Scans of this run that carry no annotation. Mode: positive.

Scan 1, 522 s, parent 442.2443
tall, > 50 % | 219.0659,287.1645,315.1228,315.1591,329.1753,343.1553,347.1492,347.1866,357.1707,361.1655,375.1833,393.1483,393.1999,407.2143

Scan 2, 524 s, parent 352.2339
tall, > 50 % | 173.0813
medium, 15–50 % | 99.0443,101.0600,129.0549
short, ≤ 15 % | 83.0858,89.0600,101.0964,117.0911,145.1227,189.1490,247.1181,335.2097

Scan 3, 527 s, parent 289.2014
tall, > 50 % | 111.0442,143.0706,161.0812
medium, 15–50 % | 111.1170,115.0755,129.0548,129.1275
short, ≤ 15 % | 83.0494,83.0857,97.0649,101.0599,147.0654,221.1540,239.1646

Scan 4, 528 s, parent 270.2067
tall, > 50 % | 217.1592,235.1696
medium, 15–50 % | 121.1013,133.1014,175.1485,199.1484,253.1802
short, ≤ 15 % | 97.0649,119.0857,126.0915,147.1171,159.1172,173.1330,179.1069

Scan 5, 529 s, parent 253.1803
tall, > 50 % | 107.0857,119.0858,121.1015,133.1016,217.1593,221.1186,221.1536,235.1697
medium, 15–50 % | 85.0650,95.0857,147.1171,159.1171,175.1122,175.1485

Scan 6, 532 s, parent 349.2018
tall, > 50 % | 257.1542,285.1845,331.1908,349.2014
medium, 15–50 % | 183.1171,197.1325,203.1069,211.1483,219.1021,221.1170,229.1226,271.1684,275.1645,313.1804

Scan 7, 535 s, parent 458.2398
tall, > 50 % | 271.1337,299.1274,317.1386,331.1547,349.1650,363.1827,377.1607,391.1757,409.1891
medium, 15–50 % | 289.1446,303.1595,359.1496,367.1752,423.2091

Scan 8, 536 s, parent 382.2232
tall, > 50 % | 347.1861,365.1974
medium, 15–50 % | 245.1540,255.1383,259.1693,269.1541,273.1489,287.1647,301.1803,305.1749,315.1592,319.1905,333.1699
short, ≤ 15 % | 227.1438

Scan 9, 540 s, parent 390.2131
tall, > 50 % | 111.0441,187.0966,373.1861
medium, 15–50 % | 101.0598,129.0547,169.0861
short, ≤ 15 % | 83.0493,85.0285,95.0856,123.0805,141.0910,147.0652,227.1280,245.1384

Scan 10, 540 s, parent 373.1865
tall, > 50 % | 111.0441,187.0966
medium, 15–50 % | 101.0598,129.0546,169.0861,373.1862
short, ≤ 15 % | 83.0493,85.0285,95.0856,123.0805,141.0910,147.0652,227.1280,245.1384

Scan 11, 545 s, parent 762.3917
tall, > 50 % | 373.1865
medium, 15–50 % | 111.0442,187.0968
short, ≤ 15 % | 83.0494,101.0599,129.0548,147.0656,169.0863,227.1281,245.1385,389.1956,390.2010,395.1685,396.1725

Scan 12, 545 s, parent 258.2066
tall, > 50 % | 226.1804
medium, 15–50 % | 163.1483,180.1748
short, ≤ 15 % | 81.0701,83.0857,93.0700,95.0856,97.1012,107.0856,121.1012,173.1326,181.1588,198.1853,208.1698

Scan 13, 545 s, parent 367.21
tall, > 50 % | 217.1228,251.0470
medium, 15–50 % | 161.0600
short, ≤ 15 % | 107.0855,119.0858,159.1170,173.0962,201.1122,202.1155,215.1069,229.1228,257.1186,261.1479,289.1434

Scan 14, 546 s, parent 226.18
tall, > 50 % | 180.1749,226.1805
medium, 15–50 % | 81.0701,83.0858,95.0857,107.0857,163.1483
short, ≤ 15 % | 93.0700,97.1013,121.1014,162.0076,173.1329,181.1588,198.1855

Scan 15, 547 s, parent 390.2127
tall, > 50 % | 187.0967,373.1864
medium, 15–50 % | 111.0442,169.0862
short, ≤ 15 % | 83.0494,85.0286,95.0856,101.0599,123.0806,129.0547,141.0910,147.0653,227.1282,245.1386

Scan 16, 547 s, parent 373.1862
tall, > 50 % | 111.0442,187.0968
medium, 15–50 % | 101.0599,129.0548,169.0862,373.1871
short, ≤ 15 % | 83.0494,85.0286,95.0856,123.0804,141.0911,147.0654,227.1281,245.1384

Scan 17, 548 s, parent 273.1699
tall, > 50 % | 111.0442,181.1226,191.1070,227.1282
medium, 15–50 % | 135.1170,153.1277,161.0812,163.1120,209.1175
short, ≤ 15 % | 109.1014,143.0706,145.1014,173.0965,241.1436

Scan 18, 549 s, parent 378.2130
tall, > 50 % | 201.1120
medium, 15–50 % | 111.0440
short, ≤ 15 % | 83.0492,97.0648,115.0753,129.0545,143.0703,161.0809,169.0859

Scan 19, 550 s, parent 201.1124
tall, > 50 % | 111.0442
medium, 15–50 % | 83.0494,115.0755,129.0547,143.0704,201.1123
short, ≤ 15 % | 85.0286,95.0856,97.0649,123.0806,141.0912,161.0811,169.0861

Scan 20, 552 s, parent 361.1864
tall, > 50 % | 201.1123
medium, 15–50 % | 111.0442
short, ≤ 15 % | 83.0493,97.0649,115.0755,129.0547,143.0704,161.0811,169.0862

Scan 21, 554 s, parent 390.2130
tall, > 50 % | 187.0968,373.1869
medium, 15–50 % | 111.0443,129.0548,169.0863
short, ≤ 15 % | 83.0495,95.0855,101.0599,179.1063,227.1275,245.1391,249.1113,291.1595,341.1656

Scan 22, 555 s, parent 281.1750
tall, > 50 % | 137.0600,249.1489,267.1594
medium, 15–50 % | 107.0857,161.0961,185.1329,189.0913,203.1432,221.1172,221.1527,231.1380,281.1750
short, ≤ 15 % | 119.0858,175.1484

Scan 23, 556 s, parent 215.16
tall, > 50 % | 116.0530,215.1585
medium, 15–50 % | 83.0858,88.0217
short, ≤ 15 % | 81.0700,95.0856,105.0700,109.1014,123.0805,137.1324,142.0688,147.1167,169.1015,187.1118

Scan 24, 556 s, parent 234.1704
tall, > 50 % | 203.1280
medium, 15–50 % | 97.1013,125.0963
short, ≤ 15 % | 83.0858,85.0284,93.0700,107.0857,135.0807,153.0913,157.1226,171.1018,175.9559,185.1178,217.1440

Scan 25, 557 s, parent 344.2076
tall, > 50 % | 235.1332,263.1278,295.1541,313.1646
medium, 15–50 % | 189.1277,217.1228,245.1174,249.1488,267.1592,277.1437,281.1383
short, ≤ 15 % | 99.0441,171.1170,327.1837

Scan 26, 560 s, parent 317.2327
tall, > 50 % | 85.1014,113.0962,249.1851
medium, 15–50 % | 93.0700,95.0856,111.0806,119.0857,137.0963,139.0755,151.1120,155.1068,157.0863,165.1276,281.2111

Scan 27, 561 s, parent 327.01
tall, > 50 % | 98.9843
medium, 15–50 % | 174.9924
short, ≤ 15 % | 95.0857,109.1013,116.9949,147.1174,175.1122,189.1278,217.1225,249.1492,251.0000,263.1285,277.1448,295.1556

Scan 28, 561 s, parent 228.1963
tall, > 50 % | 95.0857,109.1014,175.1485
medium, 15–50 % | 81.0702,83.0858,97.1014,119.0858,133.1014,193.1591,228.1963
short, ≤ 15 % | 93.0701,111.0806,147.1171,151.1485

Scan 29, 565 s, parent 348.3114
tall, > 50 % | 348.3126
medium, 15–50 % | 118.0865
short, ≤ 15 % | 85.1014,88.0759,100.0759,102.0916,116.1071,144.1022,155.0704,162.1128,173.0814,201.0762,257.1387,330.3009

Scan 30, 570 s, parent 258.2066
tall, > 50 % | 198.1855,226.1806
short, ≤ 15 % | 86.0602,101.0599,114.0551,129.0548,130.1592,200.1648,258.2043

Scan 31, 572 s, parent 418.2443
tall, > 50 % | 201.1124
medium, 15–50 % | 101.0599,111.0442,129.0548,147.0654,183.1019,401.2183
short, ≤ 15 % | 83.0493,227.1070,245.1170,255.1591,305.1375,329.1601,337.1648

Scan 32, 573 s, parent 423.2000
tall, > 50 % | 423.1994
medium, 15–50 % | 95.0855,107.0858,109.0652,119.0857,133.1012,145.1009,157.1008,171.1170,243.1379,271.1336
short, ≤ 15 % | 93.0701,123.0804,229.1229

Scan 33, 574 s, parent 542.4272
tall, > 50 % | 89.0599,133.0861
medium, 15–50 % | 97.1013,177.1125,327.2016,507.3898
short, ≤ 15 % | 81.0701,83.0858,95.0857,111.1170,125.1324,239.1487,283.1747,525.4044

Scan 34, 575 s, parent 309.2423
tall, > 50 % | 277.2163,309.2418
medium, 15–50 % | 99.0806,151.1120
short, ≤ 15 % | 79.0545,81.0702,93.0700,95.0492,95.0856,107.0857,109.1013,121.1013,133.1013,165.1277

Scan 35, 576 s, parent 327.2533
tall, > 50 % | 121.1014,139.1120,277.2164,309.2425
medium, 15–50 % | 81.0701,85.1014,93.0700,95.0857,113.0963,149.0965,155.1069,183.1383,217.1438,295.2268

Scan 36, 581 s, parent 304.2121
tall, > 50 % | 109.1014,117.0548,127.1120,241.1438
medium, 15–50 % | 111.0443,143.0705,161.0812,167.1434,179.0918,195.1385,205.1227,223.1334,255.1595
short, ≤ 15 % | 81.0702

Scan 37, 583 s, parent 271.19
tall, > 50 % | 221.1541
medium, 15–50 % | 79.0546,81.0702,95.0857,99.0806,119.0859,137.0965,155.1068,175.1487,193.1590,239.1649
short, ≤ 15 % | 109.1014,133.1014,253.1804

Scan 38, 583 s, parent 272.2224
tall, > 50 % | 212.2013,240.1963
medium, 15–50 % | 130.1593
short, ≤ 15 % | 83.0495,85.0650,111.0442,115.0756,129.0548,143.0706,161.0810,174.1282,194.1904,214.1594,272.2245

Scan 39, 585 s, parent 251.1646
tall, > 50 % | 251.1649
medium, 15–50 % | 159.1175,173.1328,177.1276,191.1072,191.1435,195.1021,205.1592,219.1386,233.1545
short, ≤ 15 % | 107.0858,121.1015,145.1012,163.0583

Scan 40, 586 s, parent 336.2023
tall, > 50 % | 129.0184,185.0812
medium, 15–50 % | 143.0341,217.1074
short, ≤ 15 % | 101.0236,107.0856,129.0698,139.0029,157.0134,171.0292,201.1121,259.1523,301.2167,319.2277

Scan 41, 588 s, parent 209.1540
tall, > 50 % | 111.1170
medium, 15–50 % | 99.0442,209.1540
short, ≤ 15 % | 85.0287,93.0701,95.0856,107.0857,121.1014,135.0809,135.1171,149.0963,149.1329,153.0918,191.1430

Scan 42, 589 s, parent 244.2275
tall, > 50 % | 227.2011,244.2275
medium, 15–50 % | 85.1014,95.0857,109.1014,226.2171
short, ≤ 15 % | 81.0702,83.0858,97.1013,123.1168,134.1045,169.0606,183.1745,212.1649

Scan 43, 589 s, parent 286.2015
tall, > 50 % | 195.1383,269.1751
short, ≤ 15 % | 109.1014,135.0806,137.0963,139.0756,149.1327,151.1485,167.1433,175.1484,191.1432,193.1591,237.1487,255.1597

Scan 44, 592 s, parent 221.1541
tall, > 50 % | 161.1328,221.1541
medium, 15–50 % | 81.0338,105.0701,119.0858,133.1013,137.0964,175.1484,177.1278,185.1328,193.1591,203.1435
short, ≤ 15 % | 93.0701,147.0808

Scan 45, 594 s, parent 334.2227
tall, > 50 % | 125.0962,157.1226
medium, 15–50 % | 97.1013,111.0442,115.0755,143.0705,161.0810
short, ≤ 15 % | 83.0494,83.0857,97.0650,107.0857,129.0547,143.1067,303.1802

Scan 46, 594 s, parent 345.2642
tall, > 50 % | 113.0961,277.2162,309.2422
medium, 15–50 % | 81.0701,85.1013,93.0700,95.0856,107.0856,121.1012,139.1118,147.1169,149.0963,165.1276,193.1225

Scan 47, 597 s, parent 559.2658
tall, > 50 % | 523.2887,559.2654
medium, 15–50 % | 363.2150
short, ≤ 15 % | 107.0858,123.0807,149.0969,183.0632,253.1044,291.1967,293.1727,309.1317,345.2062,381.1889,399.1913

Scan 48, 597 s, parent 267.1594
tall, > 50 % | 235.1333
short, ≤ 15 % | 81.0337,81.0701,99.0806,109.0650,119.0494,123.0442,137.0599,151.0756,179.1069,207.1383,217.1230,253.1437,267.1586

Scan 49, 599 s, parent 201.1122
tall, > 50 % | 111.0442,129.0548
medium, 15–50 % | 83.0494,115.0755,143.0705,201.1123
short, ≤ 15 % | 85.0286,95.0857,97.0650,123.0807,141.0912,161.0812,169.0863,187.0968

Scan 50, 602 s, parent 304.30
tall, > 50 % | 304.2998
medium, 15–50 % | 91.0543,212.2376

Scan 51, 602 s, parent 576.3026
tall, > 50 % | 187.0968,559.2759
medium, 15–50 % | 111.0442,129.0548,169.0864,227.1283,373.1864
short, ≤ 15 % | 83.0495,93.0696,95.0853,101.0598,119.0852,123.0806,147.0647

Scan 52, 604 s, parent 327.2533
tall, > 50 % | 85.1014,95.0856,113.0962,121.1013,139.1119,277.2163
medium, 15–50 % | 81.0701,93.0700,149.0963,155.1068,165.1276,183.1382,217.1438,309.2423

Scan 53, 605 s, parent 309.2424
tall, > 50 % | 277.2164,309.2422
medium, 15–50 % | 93.0701,165.1278
short, ≤ 15 % | 81.0702,85.1014,95.0857,97.1014,99.0806,107.0857,109.1014,113.0962,125.0963,151.1121

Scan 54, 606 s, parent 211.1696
tall, > 50 % | 95.0857,109.1014,211.1696
medium, 15–50 % | 81.0702,83.0858,97.1014,109.0650,123.0807,123.1170,127.0756,165.1642
short, ≤ 15 % | 85.1014,137.0964,141.0913

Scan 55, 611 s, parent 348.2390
tall, > 50 % | 111.0442,139.1120,143.0705,161.0812
medium, 15–50 % | 101.0599,115.0756,129.0548,147.0654,171.1383,317.1963
short, ≤ 15 % | 83.0494,97.0650,121.1014,267.1594

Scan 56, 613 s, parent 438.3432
tall, > 50 % | 89.0599,195.1230,239.2009
medium, 15–50 % | 133.0861,177.1640
short, ≤ 15 % | 95.0856,107.0704,117.0548,121.1014,151.0968,177.1126,195.1740,389.2893,421.3145

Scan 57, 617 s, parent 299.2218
tall, > 50 % | 111.0442,299.2218
medium, 15–50 % | 101.0598,129.0547,147.0653,169.0861,187.0967
short, ≤ 15 % | 81.0702,83.0493,85.0286,95.0856,109.1013,123.0805,141.0910

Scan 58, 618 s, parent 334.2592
tall, > 50 % | 299.2217
medium, 15–50 % | 101.0599,111.0442,129.0548,147.0654,187.0967
short, ≤ 15 % | 83.0494,95.0856,169.0862

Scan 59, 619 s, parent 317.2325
tall, > 50 % | 111.0442,129.0547,299.2217
medium, 15–50 % | 101.0598,147.0653,187.0967
short, ≤ 15 % | 83.0493,85.0286,95.0857,123.0805,141.0910,169.0862

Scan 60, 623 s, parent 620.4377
tall, > 50 % | 89.0599,133.0861,277.2162
medium, 15–50 % | 87.0442,121.0649,147.0808,165.0912,177.1126,233.1905,603.4124
short, ≤ 15 % | 93.0703,321.2419,491.2838,620.4424

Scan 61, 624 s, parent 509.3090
tall, > 50 % | 509.3092
short, ≤ 15 % | 183.0630,331.2245,349.2354

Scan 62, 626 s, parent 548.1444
tall, > 50 % | 111.0442,129.0547,263.1046,309.0518
medium, 15–50 % | 101.0598,265.1016,307.0539,510.3125
short, ≤ 15 % | 83.0493,122.9627,147.0653,169.0862,183.0630,350.2392

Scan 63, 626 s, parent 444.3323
tall, > 50 % | 89.0599,315.1806
medium, 15–50 % | 121.0649,133.0861,165.0913,209.1174,277.2165,427.3059
short, ≤ 15 % | 93.0700,147.0808,177.1125,199.0734,233.1904,299.1624

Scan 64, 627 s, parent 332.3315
tall, > 50 % | 332.3315
medium, 15–50 % | 91.0544,240.2690
short, ≤ 15 % | 81.0702,141.1279

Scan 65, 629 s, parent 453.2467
tall, > 50 % | 453.2415
medium, 15–50 % | 81.0702,95.0855,119.0860
short, ≤ 15 % | 93.0700,105.0700,107.0857,109.0650,109.1013,123.0806,145.1014,159.1171,161.0967,319.1914

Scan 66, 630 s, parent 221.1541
tall, > 50 % | 221.1541
medium, 15–50 % | 107.0858,153.0913,165.0914,193.1591
short, ≤ 15 % | 105.0701,109.1012,119.0858,133.1012,147.0806,147.1172,161.1329,179.1427,203.1436

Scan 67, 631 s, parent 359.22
tall, > 50 % | 81.0701,91.0544,105.0700,109.1014,119.0857,145.1013,243.1382,299.2004
medium, 15–50 % | 95.0856,131.0856,133.1013,157.1014,177.0913,257.1537

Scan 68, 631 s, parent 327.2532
tall, > 50 % | 277.2162,295.2267
medium, 15–50 % | 81.0701,95.0856,99.0805,121.1013,141.1275,169.1225
short, ≤ 15 % | 93.0700,107.0857,109.1013,113.0962,135.1169,163.1119

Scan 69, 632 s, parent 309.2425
tall, > 50 % | 277.2160
medium, 15–50 % | 165.1277,193.1226,277.1809,309.2459
short, ≤ 15 % | 81.0702,85.1014,93.0700,95.0493,95.0857,107.0857,109.1014,151.1120,203.1436

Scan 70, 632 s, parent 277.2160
tall, > 50 % | 277.2165
medium, 15–50 % | 161.0964,203.1434,217.1589
short, ≤ 15 % | 81.0702,93.0701,95.0858,107.0857,121.1013,135.1170,163.1119,221.1177,245.1539,259.2064

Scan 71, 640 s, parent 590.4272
tall, > 50 % | 89.0599,133.0861
medium, 15–50 % | 85.1014,87.0442,121.0649,165.0913,177.1126,247.2061,291.2320,573.4004
short, ≤ 15 % | 147.0808,149.0963,209.1175,447.2592

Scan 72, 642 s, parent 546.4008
tall, > 50 % | 89.0599,133.0862
medium, 15–50 % | 85.1014,121.0650,165.0914,177.1127,247.2062,291.2321,403.2334,529.3748
short, ≤ 15 % | 87.0443,147.0806,209.1174,335.2585

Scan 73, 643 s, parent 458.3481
tall, > 50 % | 89.0599,121.0649,133.0861,165.0913,315.1805
medium, 15–50 % | 85.1014,209.1175,247.2059,291.2318,441.3218
short, ≤ 15 % | 93.0700,147.0806,177.1127,227.1279

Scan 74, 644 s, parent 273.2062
tall, > 50 % | 111.0442,143.0705,161.0811
medium, 15–50 % | 115.0755,129.0547
short, ≤ 15 % | 83.0493,97.0649,101.0598,147.0652

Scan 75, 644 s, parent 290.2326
tall, > 50 % | 143.0705,161.0811
medium, 15–50 % | 111.0442,115.0755,129.0547
short, ≤ 15 % | 83.0494,97.0649,101.0598,147.0653,273.2060

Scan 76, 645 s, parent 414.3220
tall, > 50 % | 89.0599,121.0650,271.1543
medium, 15–50 % | 85.1014,133.0862,165.0914,397.2963
short, ≤ 15 % | 93.0701,147.0807,177.1126,183.1022,209.1176,291.2322,414.3178

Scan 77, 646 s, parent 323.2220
tall, > 50 % | 165.0914,291.1957
medium, 15–50 % | 107.0857,125.0963,171.1020,193.1227,245.1903
short, ≤ 15 % | 93.0701,109.1014,135.0806,151.1120,153.0913,203.1279,263.2008

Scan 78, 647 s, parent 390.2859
tall, > 50 % | 111.0443,129.0548,143.0705,161.0812
medium, 15–50 % | 101.0599,115.0756,147.0654,163.1484,181.1590,213.1853
short, ≤ 15 % | 83.0494,97.0650,309.2065,359.2437

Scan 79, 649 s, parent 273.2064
tall, > 50 % | 111.0443,115.0756,143.0705,161.0812
medium, 15–50 % | 129.0548
short, ≤ 15 % | 77.0058,83.0494,83.0858,97.0650,97.1013,101.0599,135.0808,147.0654

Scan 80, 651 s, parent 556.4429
tall, > 50 % | 89.0599,133.0861
medium, 15–50 % | 85.1014,177.1124
short, ≤ 15 % | 87.0443,97.1013,111.1170,117.0911,221.1387,257.2478,301.2737,371.2284,447.3474,539.4161

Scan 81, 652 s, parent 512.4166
tall, > 50 % | 89.0599,133.0861
medium, 15–50 % | 85.1014,177.1124,495.3899
short, ≤ 15 % | 87.0442,97.1013,111.1170,117.0911,213.2216,221.1374,257.2478,301.2738,327.2016

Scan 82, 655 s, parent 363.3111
tall, > 50 % | 89.0599
medium, 15–50 % | 85.1014,133.0861,195.1230
short, ≤ 15 % | 83.0858,97.1013,99.1170,107.0704,111.1171,120.0808,151.0967,177.1125,257.2475,363.3128

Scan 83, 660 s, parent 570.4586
tall, > 50 % | 89.0600,133.0862
medium, 15–50 % | 177.1126,371.2286
short, ≤ 15 % | 85.1015,87.0443,131.0706,221.1389,227.2012,283.1753,327.2015,447.3487,553.4345,570.4589

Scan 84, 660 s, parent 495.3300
tall, > 50 % | 495.3302
medium, 15–50 % | 183.0631,335.2560

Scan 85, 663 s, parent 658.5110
tall, > 50 % | 89.0599,133.0861
medium, 15–50 % | 85.1014,177.1125
short, ≤ 15 % | 87.0443,97.1013,117.0912,221.1388,271.2634,315.2899,447.3479,459.2809,641.4845,658.5103

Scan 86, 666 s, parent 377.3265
tall, > 50 % | 89.0599,195.1230
medium, 15–50 % | 133.0861
short, ≤ 15 % | 85.1014,107.0704,130.0863,151.0967,177.1125,336.2444

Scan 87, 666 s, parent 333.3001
tall, > 50 % | 89.0599,151.0968
medium, 15–50 % | 85.1014
short, ≤ 15 % | 107.0704,130.0869,133.0861,283.2414

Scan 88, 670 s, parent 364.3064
tall, > 50 % | 117.0548
short, ≤ 15 % | 85.1014,87.0443,89.0599,103.0392,103.0755,107.0704,119.0704,147.0654,151.0966,179.0915,323.2400,347.2789,364.3022

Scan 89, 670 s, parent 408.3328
tall, > 50 % | 117.0548
medium, 15–50 % | 89.0599,223.1181
short, ≤ 15 % | 85.1014,87.0443,103.0756,133.0862,135.0653,147.1017,161.0813,163.0969,191.0916,257.2479,391.3054

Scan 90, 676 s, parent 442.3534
tall, > 50 % | 109.1013,133.1014,151.1120,189.1640,207.1748,225.1849
medium, 15–50 % | 81.0702,93.0700,95.0856,107.0857,119.0857,123.1170,197.1903,425.3260

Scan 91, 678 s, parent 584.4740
tall, > 50 % | 89.0599,133.0861
medium, 15–50 % | 85.1014,177.1124
short, ≤ 15 % | 83.0858,87.0442,97.1013,111.1170,117.0912,285.2788,329.3056,371.2286,447.3481,567.4473

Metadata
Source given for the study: environmental samples
Acquired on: Q Exactive
Sample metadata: material: reef seawater dissolved organic matter (PPL extract); extract: solid-phase extraction (PPL); setting: coral reef, Moorea
Project: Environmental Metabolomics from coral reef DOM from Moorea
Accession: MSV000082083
